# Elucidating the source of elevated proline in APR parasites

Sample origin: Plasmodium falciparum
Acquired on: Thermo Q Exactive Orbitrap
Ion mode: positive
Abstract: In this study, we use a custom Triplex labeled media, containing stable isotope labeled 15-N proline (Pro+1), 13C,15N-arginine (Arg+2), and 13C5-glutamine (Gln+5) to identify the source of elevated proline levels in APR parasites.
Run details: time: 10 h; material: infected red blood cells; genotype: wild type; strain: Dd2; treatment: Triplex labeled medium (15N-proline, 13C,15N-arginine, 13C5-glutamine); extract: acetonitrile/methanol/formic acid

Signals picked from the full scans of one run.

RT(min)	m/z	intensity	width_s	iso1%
4.08	391.054	2.6e5	46	-
4.09	130.159	1.4e6	6	-
4.09	448.052	4.9e5	59	-
4.09	336.054	5.9e5	47	-
4.09	342.045	3.8e5	61	-
4.10	146.981	6.0e5	2	-
4.10	637.307	2.3e5	2	-
4.10	341.306	2.1e5	8	15
4.11	338.051	1.1e6	64	-
4.11	89.507	5.0e5	1	-
4.11	177.044	4.0e5	49	-
4.11	462.351	3.8e5	2	-
4.11	214.124	1.9e5	4	-
4.11	446.055	7.5e5	64	-
4.11	444.058	7.1e5	43	-
4.11	497.061	2.9e5	59	-
4.11	442.061	2.8e5	59	-
4.11	393.051	2.6e5	60	-
4.11	287.044	2.3e5	43	-
4.13	214.009	2.0e5	3	-
4.13	340.048	8.6e5	64	-
4.13	214.125	1.9e5	1	-
4.13	123.092	2.9e5	4	-
4.13	214.172	2.2e5	5	-
4.14	195.123	7.8e5	16	-
4.14	462.351	5.7e5	1	17
4.14	89.507	4.5e5	2	-
4.14	110.522	3.4e5	15	-
4.14	414.301	2.4e5	12	-
4.15	298.097	4.6e5	12	13
4.15	499.058	3.5e5	58	-
4.17	146.981	7.4e5	3	-
4.17	550.630	3.4e5	13	-
4.17	214.058	2.1e5	1	-
4.17	214.101	2.1e5	8	-
4.17	450.049	2.0e5	59	-
4.18	283.050	2.2e5	39	-
4.18	179.041	4.1e5	60	-
4.18	285.047	3.3e5	64	-
4.19	314.092	2.7e5	11	-
4.20	146.981	7.2e5	2	-
4.23	214.057	2.7e5	3	-
4.24	214.008	2.6e5	4	-
4.24	462.351	3.0e5	2	-
4.25	214.122	2.5e5	2	-
4.25	89.507	4.1e5	5	-
4.27	285.083	7.4e5	14	11
4.27	332.332	3.6e5	14	31
4.27	133.050	2.2e5	14	-
4.29	77.038	7.6e5	18	-
4.29	89.507	4.0e5	1	-
4.30	304.300	2.7e5	14	29
4.30	214.055	2.5e5	1	-
4.31	89.507	5.6e5	2	-
4.32	214.101	2.4e5	11	-
4.32	214.123	2.7e5	1	-
4.33	313.120	2.8e5	7	-
4.33	154.044	2.3e5	14	-
4.34	651.146	6.4e5	20	-
4.34	262.181	3.9e5	18	17
4.35	130.050	3.1e5	2	-
4.35	187.225	2.3e5	13	-
4.35	140.107	1.6e6	36	-
4.36	214.172	2.9e5	13	-
4.37	213.960	2.5e5	56	-
4.37	99.014	2.0e5	4	-
4.38	77.038	8.0e5	12	-
4.39	144.938	3.2e5	9	-
4.39	214.101	2.4e5	5	-
4.39	214.059	2.3e5	3	-
4.39	139.051	1.5e6	9	7
4.39	146.981	1.0e6	13	-
4.39	150.068	2.8e5	116	-
4.40	99.081	2.8e5	29	-
4.43	652.154	4.5e5	19	-
4.43	89.507	4.4e5	1	-
4.43	214.057	2.5e5	6	-
4.44	130.050	1.3e6	4	-
4.45	110.522	4.1e5	13	-
4.45	89.507	5.6e5	3	-
4.45	214.124	2.5e5	6	-
4.45	99.014	2.1e5	3	-
4.46	214.101	2.9e5	6	-
4.46	214.010	2.6e5	5	-
4.46	312.363	3.0e5	4	22
4.46	618.184	5.0e5	25	-
4.46	148.061	2.7e5	13	-
4.47	130.050	1.6e6	8	-
4.47	135.067	9.8e5	11	-
4.47	614.182	3.5e5	25	45
4.47	195.088	3.4e5	11	-
4.47	172.061	3.2e5	11	12
4.47	84.044	1.9e5	19	-
4.48	516.245	1.5e6	3	40
4.48	669.181	5.8e5	25	42
4.49	599.505	5.3e5	6	48
4.49	158.045	3.3e5	7	-
4.50	601.520	9.6e5	6	42
4.50	225.099	6.6e5	11	-
4.50	190.071	6.1e5	12	-
